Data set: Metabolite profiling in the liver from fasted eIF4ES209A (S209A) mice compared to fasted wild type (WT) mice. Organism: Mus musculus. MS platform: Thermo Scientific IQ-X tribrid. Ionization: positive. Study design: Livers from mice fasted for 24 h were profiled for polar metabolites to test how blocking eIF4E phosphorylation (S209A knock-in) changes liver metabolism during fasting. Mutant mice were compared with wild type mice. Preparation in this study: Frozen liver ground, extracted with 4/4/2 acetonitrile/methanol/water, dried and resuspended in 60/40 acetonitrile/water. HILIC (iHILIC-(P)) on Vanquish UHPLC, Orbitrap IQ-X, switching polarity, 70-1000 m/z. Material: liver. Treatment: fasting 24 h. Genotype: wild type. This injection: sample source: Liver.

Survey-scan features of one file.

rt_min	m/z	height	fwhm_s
5.19	205.121	3.9e5	10
5.19	303.192	3.4e5	7
5.19	176.139	1.7e5	17
5.19	118.073	1.4e5	15
5.19	267.072	4.8e4	9
5.22	118.094	4.3e5	17
5.22	899.243	1.0e5	7
5.22	76.461	8.7e4	9
5.22	76.463	6.4e4	7
5.22	502.158	5.9e4	14
5.22	118.102	5.9e4	6
5.24	186.113	4.1e5	9
5.24	410.106	3.4e5	7
5.24	202.119	2.1e5	9
5.24	710.138	1.6e5	10
5.24	408.181	1.2e5	7
5.24	783.573	1.1e5	17
5.27	496.340	4.9e5	21
5.27	302.142	4.5e5	8
5.27	307.044	2.5e5	17
5.27	133.099	2.1e5	9
5.27	514.313	1.5e5	6
5.27	330.191	1.3e5	8
5.27	369.133	1.1e5	9
5.27	158.118	9.4e4	18
5.27	183.077	8.6e4	8
5.27	361.074	6.1e4	6
5.27	303.156	5.8e4	6
5.27	87.093	5.2e4	8
5.27	294.155	4.7e4	15
5.27	320.207	4.3e4	6
5.27	982.054	4.2e4	8
5.27	264.123	3.8e4	6
5.29	159.077	3.2e5	9
5.29	157.097	2.4e5	14
5.29	115.087	2.0e5	9
5.29	331.150	1.6e5	9
5.29	300.121	1.6e5	8
5.29	114.055	1.2e5	8
5.29	70.065	6.8e4	8
5.32	631.123	2.1e5	8
5.32	420.144	1.8e5	9
5.32	240.096	1.7e5	9
5.32	360.202	1.6e5	8
5.32	362.218	1.4e5	8
5.32	393.170	1.1e5	8
5.32	175.108	1.1e5	11
5.32	175.023	7.4e4	9
5.32	153.041	6.8e4	6
5.32	256.070	6.7e4	6
5.32	113.071	6.4e4	22
5.32	427.165	5.4e4	6
5.32	568.340	5.2e4	11
5.32	87.044	4.2e4	9
5.34	102.055	3.4e5	11
5.34	102.037	2.5e5	9
5.34	119.016	2.2e5	11
5.34	151.058	1.6e5	11
5.34	84.081	1.6e5	9
5.34	212.086	1.4e5	14
5.34	166.053	1.2e5	11
5.34	114.091	8.1e4	18
5.34	120.048	7.5e4	11
5.34	87.026	7.1e4	8
5.34	136.043	5.9e4	11
5.34	905.001	5.0e4	12
5.34	226.144	4.8e4	71
5.34	212.111	4.5e4	15
5.34	388.228	4.0e4	11
5.34	311.127	3.9e4	6
5.34	420.199	3.8e4	15
5.37	148.043	4.6e5	11
5.37	310.140	2.7e5	8
5.37	150.064	1.9e5	11
5.37	300.127	1.7e5	6
5.37	401.251	1.6e5	9
5.37	100.051	1.4e5	8
5.37	367.151	1.2e5	11
5.37	146.027	9.4e4	11
5.37	277.140	7.6e4	8
5.37	430.303	6.7e4	11
5.37	212.165	6.5e4	29
5.37	288.144	6.5e4	8
5.37	118.032	6.0e4	9
5.37	134.031	5.2e4	8
5.37	150.039	5.1e4	9
5.37	74.060	4.2e4	25
5.37	199.064	4.0e4	8
5.37	186.129	3.8e4	49
5.39	112.087	1.9e5	54
5.39	111.055	1.6e5	41
5.39	189.114	9.8e4	38
5.39	194.154	9.2e4	20
5.39	251.139	8.8e4	8
5.39	406.209	8.6e4	8
5.39	445.165	7.7e4	20
5.39	194.118	7.5e4	38
5.39	224.151	7.1e4	25
5.39	330.204	5.1e4	37
5.39	299.122	4.8e4	6
5.39	544.340	4.4e4	20
5.39	184.072	3.9e4	12
5.42	165.114	3.7e5	77
5.42	147.076	3.6e5	9
5.42	248.161	3.4e5	11
5.42	226.180	3.1e5	26
5.42	392.149	2.3e5	8
5.42	86.060	2.1e5	48
5.42	255.091	1.7e5	29
5.42	206.140	1.4e5	71
5.42	144.618	1.1e5	9
5.42	288.228	1.1e5	9
5.42	169.097	1.0e5	40
5.42	333.169	9.8e4	12
5.42	341.149	7.5e4	6
5.42	260.053	6.6e4	12
5.42	195.088	6.1e4	17
5.42	502.298	6.0e4	9
5.42	310.202	5.5e4	51
5.42	103.956	5.3e4	14
5.42	194.048	4.0e4	23
5.42	123.964	3.9e4	12
5.44	130.061	3.2e5	8
5.44	257.125	3.1e5	11
5.44	213.124	2.1e5	26
5.44	100.112	1.5e5	28
5.44	324.149	1.1e5	29
5.44	301.151	1.0e5	9
5.44	373.245	1.0e5	9
5.44	233.915	9.6e4	11
5.44	407.229	8.7e4	9
5.44	235.913	7.5e4	9
5.44	172.153	6.2e4	75
5.44	282.120	4.6e4	6
5.44	365.229	4.5e4	6
5.44	288.254	4.2e4	25
5.47	190.108	3.8e5	49
5.47	248.134	3.7e5	9
5.47	95.060	2.9e5	71
5.47	101.071	2.1e5	38
5.47	185.627	1.8e5	40
5.47	248.130	1.6e5	9
5.47	307.035	1.3e5	9
5.47	88.076	1.2e5	72
5.47	324.061	1.0e5	11
5.47	121.966	7.9e4	15
5.47	83.060	7.1e4	23
5.47	232.119	6.1e4	14
5.47	358.185	5.0e4	11
5.47	177.069	4.7e4	8
5.47	215.103	4.2e4	11
5.50	175.071	3.3e5	8
5.50	158.045	2.2e5	8
5.50	244.079	1.5e5	15
5.50	326.127	1.2e5	9
5.50	197.053	1.0e5	8
5.50	99.055	9.4e4	40
5.50	182.048	5.9e4	6
5.50	270.145	4.8e4	15
5.50	426.188	4.7e4	8
5.50	455.167	3.8e4	12
5.52	145.097	2.2e5	9
5.52	174.124	1.9e5	11
5.52	609.271	1.5e5	11
5.52	186.113	1.3e5	9
5.52	221.092	9.1e4	12
5.52	205.086	8.7e4	8
5.52	132.081	5.7e4	11
5.52	348.202	5.5e4	8
5.52	598.392	4.8e4	9
5.52	290.142	4.1e4	11
5.55	159.092	4.2e5	11
5.55	224.113	2.9e5	11
5.55	174.113	1.1e5	9
5.55	146.060	8.2e4	11
5.55	416.185	8.0e4	9
5.55	346.186	7.4e4	12
5.55	199.069	7.3e4	8
5.55	326.085	6.6e4	8
5.55	329.219	6.5e4	11
5.57	162.113	3.7e5	9
5.57	126.066	1.5e5	12
5.57	157.076	6.8e4	11
5.57	206.095	6.1e4	11
5.57	219.077	5.5e4	11
5.57	158.084	5.3e4	12
5.57	120.044	5.0e4	6
5.57	138.068	4.7e4	9
5.57	270.064	4.6e4	8
5.60	173.092	5.4e5	11
5.60	497.134	3.7e5	9
5.60	275.103	3.5e5	6
5.60	94.065	3.3e5	6
5.60	139.052	3.0e5	8
5.60	207.124	2.9e5	37
5.60	258.109	2.6e5	11
5.60	640.403	2.3e5	12
5.60	93.057	1.6e5	9
5.60	255.134	1.2e5	8
5.60	519.116	1.1e5	9
5.60	308.161	1.0e5	8
5.60	231.113	9.9e4	6
5.60	250.119	9.4e4	37
5.60	350.102	7.4e4	8
5.60	238.075	7.3e4	8
5.60	701.224	6.6e4	9
5.60	706.163	6.5e4	8
5.60	138.482	6.4e4	6
5.60	137.630	6.4e4	8
5.60	321.112	6.2e4	6
5.60	310.176	5.5e4	28
5.60	176.092	5.4e4	28
5.60	406.183	5.4e4	19
5.60	130.065	4.7e4	11
5.60	535.090	4.4e4	11
5.60	196.108	4.0e4	6
5.60	384.181	4.0e4	6
5.60	148.060	3.8e4	18
5.63	487.179	5.3e5	6
5.63	455.181	4.3e5	8
5.63	143.082	3.4e5	8
5.63	229.155	2.0e5	29
5.63	295.129	1.3e5	9
5.63	138.064	1.3e5	11
5.63	166.098	1.1e5	37
5.63	266.075	1.1e5	8
5.63	615.317	1.1e5	9
5.63	362.218	8.7e4	9
5.63	230.150	7.7e4	9
5.63	200.184	4.2e4	40
5.65	138.062	3.4e5	11
5.65	113.035	9.2e4	6
5.65	248.095	9.0e4	8
5.65	613.302	5.4e4	6
5.65	275.124	4.9e4	15
5.68	104.073	4.3e5	14
5.68	235.165	2.9e5	8
5.68	104.065	2.2e5	8
5.68	364.118	1.7e5	9
5.68	257.113	7.4e4	12
5.68	866.195	4.9e4	9
5.68	298.097	3.9e4	48
5.70	314.160	5.4e5	9
5.70	147.076	4.2e5	11
5.70	256.070	3.6e5	11
5.70	429.202	2.9e5	8
5.70	223.108	2.9e5	9
5.70	205.118	2.1e5	8
5.70	207.098	1.3e5	14
5.70	435.220	8.8e4	8
5.70	200.103	6.4e4	14
5.70	451.184	5.3e4	8
5.73	201.087	2.9e5	11
5.73	351.160	1.9e5	6
5.73	105.068	1.8e5	11
5.73	275.160	1.3e5	9
5.73	457.202	1.0e5	6
5.73	414.191	1.0e5	8
5.73	129.066	9.3e4	32
5.73	246.091	9.0e4	11
5.73	141.066	8.2e4	14
5.73	479.192	7.6e4	9
5.73	315.159	7.6e4	12
5.73	104.063	7.5e4	11
5.73	211.119	7.5e4	9
5.73	232.155	7.1e4	21
5.73	431.251	7.1e4	6
5.73	104.079	6.8e4	9
5.73	219.111	5.7e4	9
5.73	127.073	5.1e4	38
5.73	197.092	4.9e4	6
5.73	184.061	4.5e4	8
5.73	243.098	4.4e4	8
5.73	104.350	4.0e4	8
5.73	103.792	3.8e4	6
5.75	98.071	1.9e5	8
5.75	114.066	1.7e5	26
5.75	189.087	1.4e5	18
5.75	323.145	1.1e5	9
5.75	120.081	6.5e4	47
5.75	110.071	5.9e4	52
5.75	276.108	4.8e4	21
5.75	166.107	4.7e4	8
5.75	188.092	4.6e4	11
5.78	104.075	3.3e5	11
5.78	212.105	1.9e5	24
5.78	382.228	1.3e5	9
5.78	245.077	9.3e4	9
5.78	104.077	7.9e4	11
5.78	176.084	7.4e4	11
5.78	383.219	6.7e4	12
5.78	455.218	5.7e4	11
5.78	499.058	4.8e4	9
5.78	171.102	4.5e4	8
5.78	76.043	4.2e4	6
5.80	324.061	5.5e5	8
5.80	186.076	4.0e5	9
5.80	713.067	3.5e5	12
5.80	300.075	3.4e5	9
5.80	711.070	2.9e5	11
5.80	222.098	2.3e5	12
5.80	239.139	2.0e5	12
5.80	248.124	1.9e5	11
5.80	292.176	1.7e5	9
5.80	709.073	1.5e5	9
5.80	126.055	1.4e5	11
5.80	179.041	1.2e5	9
5.80	177.044	1.2e5	9
5.80	338.051	1.1e5	9
5.80	365.208	8.9e4	29
5.80	178.108	8.8e4	9
5.80	719.058	8.0e4	11
5.80	74.024	7.4e4	6
5.80	444.058	5.7e4	9
5.80	126.022	5.6e4	12
5.80	172.170	5.3e4	14
5.80	84.044	5.0e4	24
5.80	446.055	4.9e4	11
5.80	192.087	4.7e4	6
5.80	181.038	4.4e4	8
5.80	707.076	4.4e4	11
5.80	193.134	4.1e4	21
5.80	228.054	4.1e4	11
5.80	448.052	3.9e4	9
5.80	158.129	3.9e4	14
5.83	224.113	5.5e5	9
5.83	218.139	2.9e5	14
5.83	717.061	1.8e5	12
5.83	144.066	7.8e4	12
5.83	340.048	6.6e4	9
5.83	272.080	6.1e4	8
5.83	260.150	5.8e4	9
5.83	336.054	5.0e4	11
5.85	278.124	3.2e5	8
5.85	155.043	2.7e5	6
5.85	212.086	2.5e5	17
5.85	212.083	2.3e5	21
5.85	183.044	2.0e5	12
5.85	104.107	1.5e5	29
5.85	145.097	1.2e5	8
5.85	276.145	1.2e5	8
5.85	167.070	1.0e5	9
5.85	219.098	8.4e4	6
5.85	260.113	8.1e4	8
5.85	212.080	8.1e4	21
5.85	184.073	7.6e4	9
5.85	134.058	7.3e4	8
5.85	556.219	6.2e4	12
5.85	228.123	6.0e4	23
5.85	212.114	5.1e4	14
5.85	196.081	5.0e4	17
5.85	629.300	4.8e4	11
5.88	194.103	4.0e5	9
5.88	118.080	2.4e5	9
5.88	250.094	1.4e5	20
5.88	188.055	9.7e4	11
5.88	164.057	8.3e4	9
5.88	568.341	5.2e4	9
5.88	243.134	5.2e4	11
5.88	80.049	4.7e4	14
5.88	212.117	4.2e4	46
5.90	118.090	3.0e5	12
5.90	72.082	1.4e5	11
5.90	386.203	1.2e5	6
5.90	217.155	1.1e5	9
5.90	288.145	8.9e4	9
5.90	289.140	7.2e4	8
5.90	72.078	6.9e4	12
5.90	379.154	4.6e4	6
5.90	118.097	4.0e4	8
5.93	368.095	4.7e5	8
5.93	200.122	3.8e5	9
5.93	341.175	2.7e5	9
5.93	159.065	2.0e5	9
5.93	291.106	1.5e5	6
5.93	353.156	1.3e5	8
5.93	290.106	9.6e4	6
5.93	270.148	8.0e4	9
5.93	188.103	7.6e4	9
5.93	254.081	7.0e4	15
5.93	357.166	6.5e4	8
5.93	345.094	4.5e4	8
5.93	356.219	4.4e4	11
5.93	73.078	4.3e4	9
5.95	758.570	5.2e5	9
5.95	806.570	4.4e5	9
5.95	294.182	3.5e5	8
5.95	293.117	2.8e5	8
5.95	782.570	2.7e5	11
5.95	118.092	2.7e5	9
5.95	144.102	1.7e5	12
5.95	497.344	1.6e5	11
5.95	358.187	1.5e5	9
5.95	520.340	1.4e5	11
5.95	375.163	1.2e5	9
5.95	322.188	8.6e4	11
5.95	756.554	8.5e4	9
5.95	500.297	8.3e4	11
5.95	522.356	6.7e4	12
5.95	590.215	6.5e4	8
